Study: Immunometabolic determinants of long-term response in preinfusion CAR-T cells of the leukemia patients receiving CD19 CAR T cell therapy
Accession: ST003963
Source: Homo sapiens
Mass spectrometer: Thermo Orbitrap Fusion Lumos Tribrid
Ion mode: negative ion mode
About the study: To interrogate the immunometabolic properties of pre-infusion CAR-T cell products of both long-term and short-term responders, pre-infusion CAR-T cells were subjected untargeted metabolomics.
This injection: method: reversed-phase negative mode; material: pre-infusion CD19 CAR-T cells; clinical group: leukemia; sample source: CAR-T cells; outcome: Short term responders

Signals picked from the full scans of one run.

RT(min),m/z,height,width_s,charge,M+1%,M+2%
0.04,187.9422,3.5e5,7,-,-,-
0.04,325.8544,2.7e5,4,-,-,-
0.04,362.8759,2.6e5,5,-,-,-
0.04,240.9111,2.3e5,2,-,-,-
0.04,202.1024,2.0e5,4,-,-,-
0.04,163.9291,1.9e5,9,-,-,-
0.04,224.9091,1.8e5,2,-,-,-
0.04,571.7105,1.4e5,2,1,22,-
0.04,704.6479,1.4e5,5,-,-,-
0.04,551.7266,1.3e5,4,-,-,-
0.04,218.8687,1.3e5,3,-,-,-
0.04,669.6540,1.2e5,9,-,-,-
0.04,307.8664,1.1e5,4,-,-,-
0.04,194.9248,1.0e5,42,-,-,-
0.04,424.7842,9.5e4,3,-,-,-
0.04,412.7855,9.3e4,3,-,-,-
0.04,294.8698,8.5e4,8,-,-,-
0.04,396.7891,8.0e4,2,-,-,-
0.04,324.8464,8.0e4,2,-,-,-
0.04,351.8540,7.8e4,6,-,-,-
0.04,475.7803,7.4e4,7,-,-,-
0.04,312.8601,7.2e4,4,-,-,-
0.04,425.7791,7.1e4,4,-,-,-
0.04,217.8609,7.0e4,24,-,-,-
0.04,479.7122,7.0e4,3,-,-,-
0.04,449.7928,6.6e4,8,-,-,-
0.04,456.7919,6.3e4,9,-,-,-
0.04,319.8779,6.2e4,3,-,-,-
0.04,229.9162,6.0e4,3,-,-,-
0.04,303.8616,5.7e4,4,-,-,-
0.04,316.8704,5.6e4,8,-,-,-
0.04,848.5830,5.5e4,4,-,-,-
0.04,332.8277,5.4e4,7,-,-,-
0.04,229.9379,5.0e4,7,-,-,-
0.04,502.7614,4.8e4,6,-,-,-
0.04,388.8424,4.7e4,10,-,-,-
0.04,174.8786,4.7e4,3,-,-,-
0.04,250.8592,4.4e4,8,-,-,-
0.04,625.6443,4.4e4,3,-,-,-
0.04,339.8391,4.3e4,8,-,-,-
0.05,280.8692,3.4e5,5,-,-,-
0.05,772.5806,3.2e5,4,1,26,36
0.05,386.8418,3.1e5,5,-,-,-
0.05,188.9133,2.8e5,13,-,-,-
0.05,305.8613,2.8e5,23,-,-,-
0.05,486.7664,2.7e5,5,1,17,18
0.05,698.6550,2.5e5,4,-,-,-
0.05,292.8693,2.4e5,5,-,-,-
0.05,145.9420,2.4e5,15,-,-,-
0.05,191.9241,2.3e5,4,-,-,-
0.05,179.9366,2.3e5,17,-,-,-
0.05,699.6516,2.1e5,3,-,-,-
0.05,670.6590,2.0e5,4,-,-,-
0.05,667.6537,1.9e5,5,-,-,-
0.05,232.9028,1.9e5,10,-,-,-
0.05,628.7209,1.7e5,2,1,32,67
0.05,147.9393,1.6e5,8,-,-,-
0.05,499.7819,1.4e5,4,-,-,-
0.05,264.8743,1.4e5,4,-,-,-
0.05,567.7277,1.4e5,5,-,-,-
0.05,298.8354,1.3e5,9,-,-,-
0.05,626.6490,1.2e5,3,-,-,-
0.05,279.8614,1.2e5,3,-,-,-
0.05,586.6916,1.2e5,4,-,-,-
0.05,160.9182,1.2e5,11,-,-,-
0.05,434.8058,1.1e5,4,-,-,-
0.05,770.5845,1.1e5,4,-,-,-
0.05,846.5811,1.1e5,3,-,-,-
0.05,660.7107,1.0e5,4,-,-,-
0.05,550.7283,1.0e5,4,-,-,-
0.05,466.8157,1.0e5,9,-,-,-
0.05,771.5801,1.0e5,4,-,-,-
0.05,260.8631,9.9e4,3,-,-,-
0.05,103.9204,9.7e4,7,-,-,-
0.05,405.7895,9.6e4,4,-,-,-
0.05,331.8644,9.4e4,5,-,-,-
0.05,398.7604,8.9e4,7,-,-,-
0.05,364.7990,8.7e4,4,-,-,-
0.05,419.8025,8.5e4,4,-,-,-
0.05,376.8174,7.6e4,8,-,-,-
0.05,338.8404,7.5e4,6,-,-,-
0.05,676.6529,7.3e4,3,-,-,-
0.05,439.8084,7.2e4,3,-,-,-
0.05,658.6399,7.0e4,4,-,-,-
0.05,178.2928,6.6e4,3,-,-,-
0.05,627.7239,6.4e4,3,-,-,-
0.05,632.7181,6.2e4,2,-,-,-
0.05,129.0559,6.1e4,50,-,-,-
0.05,840.5680,6.1e4,5,-,-,-
0.05,697.6543,5.9e4,4,-,-,-
0.05,537.7176,5.9e4,10,-,-,-
0.05,259.8621,5.4e4,6,-,-,-
0.05,484.7720,5.0e4,4,1,46,-
0.05,186.9338,4.8e4,10,-,-,-
0.05,706.6464,4.7e4,4,-,-,-
0.05,252.8296,4.5e4,8,-,-,-
0.06,112.9994,2.7e5,3,-,-,-
0.06,918.5116,2.2e5,4,-,-,-
0.06,202.4745,2.1e5,5,-,-,-
0.06,202.0995,2.0e5,5,-,-,-
